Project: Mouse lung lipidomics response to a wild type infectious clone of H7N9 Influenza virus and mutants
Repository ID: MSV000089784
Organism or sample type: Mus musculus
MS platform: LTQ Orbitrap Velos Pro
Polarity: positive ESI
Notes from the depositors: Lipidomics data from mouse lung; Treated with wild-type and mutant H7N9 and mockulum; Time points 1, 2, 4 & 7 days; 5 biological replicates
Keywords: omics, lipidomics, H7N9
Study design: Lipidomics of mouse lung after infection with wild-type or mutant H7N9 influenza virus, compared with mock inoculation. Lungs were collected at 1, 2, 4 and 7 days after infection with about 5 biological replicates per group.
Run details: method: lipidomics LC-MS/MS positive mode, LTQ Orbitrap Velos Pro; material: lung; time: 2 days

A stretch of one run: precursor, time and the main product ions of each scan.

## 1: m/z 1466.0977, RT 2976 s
732.6772 | 0.57
733.6777 | 1.00
734.6434 | 0.56
746.6720 | 0.09
747.6595 | 0.13
748.6733 | 0.09
915.7400 | 0.03
916.7521 | 0.07
917.7278 | 0.03
1407.2100 | 0.06

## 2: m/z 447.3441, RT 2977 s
85.0828 | 0.16
99.0825 | 0.15
141.0586 | 0.67
148.9346 | 0.06
289.0834 | 1.00
307.1584 | 0.35
431.0358 | 0.06

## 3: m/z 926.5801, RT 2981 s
368.3458 | 0.25
578.2661 | 0.26
592.8782 | 0.28
699.6786 | 0.24
732.6887 | 0.30
748.4795 | 0.24
797.7362 | 0.40
868.8268 | 0.46
908.7035 | 1.00
909.6198 | 0.27

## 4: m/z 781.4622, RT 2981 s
146.9811 | 0.44
149.8977 | 0.06
184.0724 | 1.00
185.0762 | 0.10
489.0154 | 0.06
576.5045 | 0.21
597.4760 | 0.13
598.4859 | 0.61
722.4770 | 0.33
743.3446 | 0.06

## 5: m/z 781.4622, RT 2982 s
184.1266 | 0.11
185.1222 | 0.02
597.5674 | 0.18
598.6077 | 0.17
600.6616 | 0.03
640.4435 | 0.04
721.5396 | 0.85
722.5913 | 1.00
723.7777 | 0.02

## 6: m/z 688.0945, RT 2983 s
184.1070 | 0.46
357.1305 | 0.23
431.2271 | 0.29
433.2003 | 0.37
547.7043 | 0.32
564.6217 | 0.26
628.6032 | 0.85
629.5814 | 1.00
670.7068 | 0.36
671.5592 | 0.23

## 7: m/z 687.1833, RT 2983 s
184.0391 | 0.52
355.1168 | 0.19
356.1305 | 0.33
371.1695 | 0.22
372.2126 | 0.27
430.1946 | 0.59
431.1606 | 0.47
432.2235 | 0.62
628.5720 | 1.00
669.6182 | 0.45

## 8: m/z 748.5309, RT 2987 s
184.0345 | 0.41
361.3000 | 0.25
388.2449 | 1.00
388.8564 | 0.06
390.2380 | 0.02
607.5685 | 0.04
688.5811 | 0.04
689.5731 | 0.04
730.6078 | 0.31

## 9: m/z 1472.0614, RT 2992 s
690.6818 | 0.27
706.6403 | 0.22
732.9104 | 0.34
740.8202 | 1.00
758.8142 | 0.32
766.7314 | 0.40
838.8334 | 0.20
1412.2534 | 0.24
1454.1547 | 0.41
1455.5535 | 0.25

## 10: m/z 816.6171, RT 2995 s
183.9876 | 0.08
629.6475 | 0.03
630.7580 | 0.03
631.6223 | 0.21
675.5782 | 1.00
756.5822 | 0.02
758.6498 | 0.22
798.6421 | 0.07

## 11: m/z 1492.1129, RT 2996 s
732.6299 | 0.56
733.6198 | 0.94
734.6289 | 0.45
747.6566 | 0.11
748.6934 | 0.08
758.6858 | 0.55
759.6687 | 1.00
760.6272 | 0.54
773.6725 | 0.14
1433.1849 | 0.12

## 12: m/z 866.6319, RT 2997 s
610.3400 | 0.12
680.8630 | 0.06
681.6417 | 1.00
683.5302 | 0.09
725.6694 | 0.09
784.6027 | 0.09
806.6124 | 0.17
807.6592 | 0.15
808.6755 | 0.35
848.6360 | 0.45
